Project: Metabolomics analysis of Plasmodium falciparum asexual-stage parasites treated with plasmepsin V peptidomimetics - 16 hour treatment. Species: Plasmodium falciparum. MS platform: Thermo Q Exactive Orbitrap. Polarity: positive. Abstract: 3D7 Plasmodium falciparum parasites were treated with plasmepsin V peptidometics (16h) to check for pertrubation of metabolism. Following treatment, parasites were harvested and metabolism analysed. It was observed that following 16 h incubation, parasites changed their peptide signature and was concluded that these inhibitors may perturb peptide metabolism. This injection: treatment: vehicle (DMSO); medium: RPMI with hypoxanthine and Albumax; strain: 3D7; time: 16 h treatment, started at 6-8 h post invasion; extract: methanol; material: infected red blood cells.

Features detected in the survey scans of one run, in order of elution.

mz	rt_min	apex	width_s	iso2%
466.843	8.68	6.2e4	18	-
1231.711	8.68	4.8e4	8	-
1000.274	8.68	4.6e4	11	-
215.138	8.70	2.4e5	31	-
453.277	8.70	7.2e4	27	-
614.808	8.70	5.6e4	26	-
549.868	8.70	4.9e4	4	-
128.942	8.70	4.9e4	11	-
1011.266	8.70	4.6e4	10	-
326.280	8.70	4.4e4	8	-
592.828	8.72	7.5e4	19	-
435.855	8.72	5.2e4	11	-
720.773	8.72	4.7e4	8	-
927.781	8.72	3.9e4	7	-
1105.735	8.73	7.0e4	4	-
759.319	8.73	6.1e4	11	-
558.201	8.73	4.6e4	13	-
1242.703	8.73	4.0e4	9	-
915.791	8.75	1.1e5	17	-
499.828	8.75	4.1e4	8	-
151.061	8.76	2.8e5	12	-
250.118	8.76	1.1e5	112	-
1063.749	8.76	7.2e4	7	-
131.118	8.76	4.0e4	11	-
537.873	8.78	6.8e4	17	-
158.154	8.78	4.8e4	16	-
340.302	8.80	8.9e4	50	-
1074.738	8.80	7.6e4	10	-
675.336	8.80	6.1e4	6	-
1041.763	8.80	6.0e4	33	-
296.051	8.80	4.2e4	12	-
343.160	8.81	8.6e4	17	-
173.043	8.81	5.7e4	9	-
759.820	8.81	3.7e4	10	-
623.828	8.83	4.9e4	12	-
969.774	8.83	4.4e4	40	-
790.319	8.83	3.8e4	10	-
612.835	8.84	5.5e4	9	-
1273.697	8.84	4.6e4	10	-
142.086	8.84	4.0e4	11	-
340.203	8.86	5.2e4	15	-
393.311	8.86	3.8e4	10	-
1189.719	8.88	6.2e4	19	-
330.111	8.88	4.6e4	7	-
277.730	8.88	4.2e4	17	-
150.112	8.88	4.0e4	8	-
1262.709	8.89	6.8e4	10	-
329.005	8.89	5.5e4	17	-
128.943	8.89	5.2e4	9	-
453.277	8.91	6.8e4	13	-
190.107	8.91	6.6e4	17	-
1179.229	8.91	4.3e4	9	-
146.081	8.91	4.2e4	7	-
249.205	8.91	3.8e4	11	-
1178.729	8.92	7.3e4	20	-
319.903	8.92	4.7e4	10	-
383.120	8.92	4.5e4	9	-
208.083	8.92	4.0e4	12	-
842.800	8.94	2.3e5	110	-
128.936	8.94	5.0e4	13	-
844.770	8.94	4.9e4	7	-
195.101	8.95	1.9e5	135	-
361.139	8.95	1.5e5	17	-
132.065	8.95	1.3e5	17	-
300.203	8.95	9.3e4	27	-
592.831	8.95	6.3e4	13	-
948.765	8.97	6.3e4	14	-
226.180	8.97	5.2e4	6	-
464.835	8.99	7.0e4	18	-
302.564	8.99	4.7e4	7	-
250.160	8.99	4.1e4	12	-
1053.759	8.99	3.9e4	18	-
864.783	9.00	6.0e4	9	-
347.135	9.00	5.3e4	8	-
413.858	9.02	1.3e5	107	-
340.190	9.02	6.2e4	6	-
146.117	9.02	5.7e4	10	-
85.028	9.02	5.6e4	10	-
517.865	9.02	5.3e4	14	-
822.791	9.03	1.2e5	8	-
832.308	9.03	5.7e4	5	-
435.854	9.03	5.4e4	17	-
340.315	9.03	5.3e4	21	-
128.966	9.03	4.3e4	18	-
1063.746	9.05	7.3e4	21	-
466.843	9.05	6.4e4	34	-
274.121	9.05	6.2e4	10	-
801.812	9.05	6.1e4	6	-
717.329	9.05	3.8e4	32	-
414.234	9.07	9.2e4	17	-
843.299	9.07	7.4e4	9	-
252.133	9.07	5.8e4	10	-
159.149	9.07	5.0e4	19	-
786.596	9.07	4.2e4	18	-
1001.745	9.07	4.1e4	19	-
340.327	9.07	3.7e4	6	-
1012.737	9.07	3.7e4	13	-
1052.757	9.08	2.0e5	110	-
161.096	9.08	1.1e5	48	-
456.351	9.08	6.5e4	26	-
177.055	9.10	4.8e4	6	-
175.119	9.10	4.0e4	10	-
1094.745	9.11	1.1e5	12	-
592.799	9.11	7.2e4	11	-
1116.731	9.11	5.8e4	22	-
231.134	9.11	4.3e4	10	-
177.127	9.13	1.4e5	135	-
218.110	9.13	7.3e4	10	-
284.222	9.13	6.6e4	29	-
392.286	9.13	6.4e4	15	-
196.133	9.13	4.1e4	7	-
171.112	9.14	4.3e5	161	-
179.106	9.14	1.5e5	22	-
212.033	9.14	1.2e5	37	-
256.059	9.14	1.1e5	50	-
357.282	9.14	8.1e4	8	-
537.874	9.14	8.0e4	9	-
194.045	9.14	6.9e4	11	-
162.076	9.14	6.6e4	4	-
195.065	9.14	5.2e4	5	-
183.064	9.14	3.9e4	8	-
590.855	9.16	1.2e5	24	-
100.112	9.16	1.0e5	93	-
130.966	9.16	9.1e4	9	-
166.975	9.16	8.2e4	9	-
245.185	9.16	7.5e4	16	-
327.007	9.16	6.5e4	8	-
1083.753	9.16	5.8e4	5	-
495.882	9.16	5.5e4	25	-
843.799	9.16	5.0e4	10	-
452.358	9.16	4.7e4	9	-
499.827	9.16	4.4e4	14	-
787.665	9.18	4.7e4	10	-
302.899	9.18	4.2e4	11	-
831.810	9.19	1.6e5	117	-
304.248	9.19	4.5e4	7	-
928.756	9.19	4.0e4	8	-
727.818	9.21	1.1e5	42	-
979.765	9.21	9.2e4	13	-
276.195	9.21	6.7e4	34	-
462.850	9.21	5.8e4	18	-
801.310	9.21	4.6e4	11	-
187.126	9.21	3.8e4	9	-
698.786	9.22	5.9e4	7	-
1096.725	9.22	4.6e4	7	-
185.042	9.22	4.6e4	9	-
373.232	9.24	1.9e5	49	-
789.818	9.24	1.6e5	115	-
506.873	9.24	6.8e4	15	-
250.188	9.24	6.1e4	4	-
435.331	9.24	5.6e4	5	-
885.794	9.24	5.1e4	10	-
1147.729	9.24	4.6e4	18	-
239.126	9.24	4.4e4	16	-
843.299	9.25	6.0e4	7	-
413.148	9.25	4.4e4	14	-
172.116	9.25	4.0e4	7	-
298.151	9.27	7.6e4	11	-
1095.249	9.27	5.7e4	5	-
227.152	9.27	4.8e4	5	-
412.795	9.27	3.8e4	24	-
210.133	9.29	1.7e5	19	-
1021.754	9.29	7.4e4	27	-
235.688	9.29	5.9e4	11	-
633.848	9.29	5.5e4	5	-
374.236	9.29	5.4e4	6	-
706.339	9.29	5.1e4	3	-
663.847	9.30	1.8e5	97	-
926.784	9.30	1.6e5	112	-
462.348	9.30	1.1e5	29	-
255.145	9.30	5.6e4	16	-
199.169	9.30	5.1e4	6	-
1011.764	9.30	4.2e4	14	-
749.798	9.30	4.1e4	21	-
393.863	9.32	7.4e4	10	-
748.327	9.32	5.0e4	8	-
969.270	9.33	4.9e4	11	-
342.265	9.33	4.6e4	8	-
317.172	9.33	4.0e4	6	-
698.790	9.35	4.8e4	9	-
348.772	9.35	4.6e4	24	-
475.872	9.35	3.9e4	12	-
258.278	9.37	1.2e5	42	-
979.764	9.37	8.6e4	7	-
927.282	9.37	6.1e4	18	-
372.248	9.37	3.7e4	14	-
114.066	9.38	2.0e5	13	-
251.164	9.38	8.4e4	5	-
158.117	9.40	1.7e5	14	-
230.247	9.40	4.8e4	11	-
213.123	9.40	3.7e4	15	-
340.203	9.41	4.4e4	10	-
118.122	9.41	4.0e4	26	-
801.811	9.41	3.9e4	14	-
780.800	9.43	6.4e4	16	-
124.087	9.43	5.3e4	10	-
1262.708	9.43	4.4e4	10	-
162.076	9.45	5.0e4	11	-
200.128	9.46	2.2e5	15	-
885.792	9.46	5.6e4	10	-
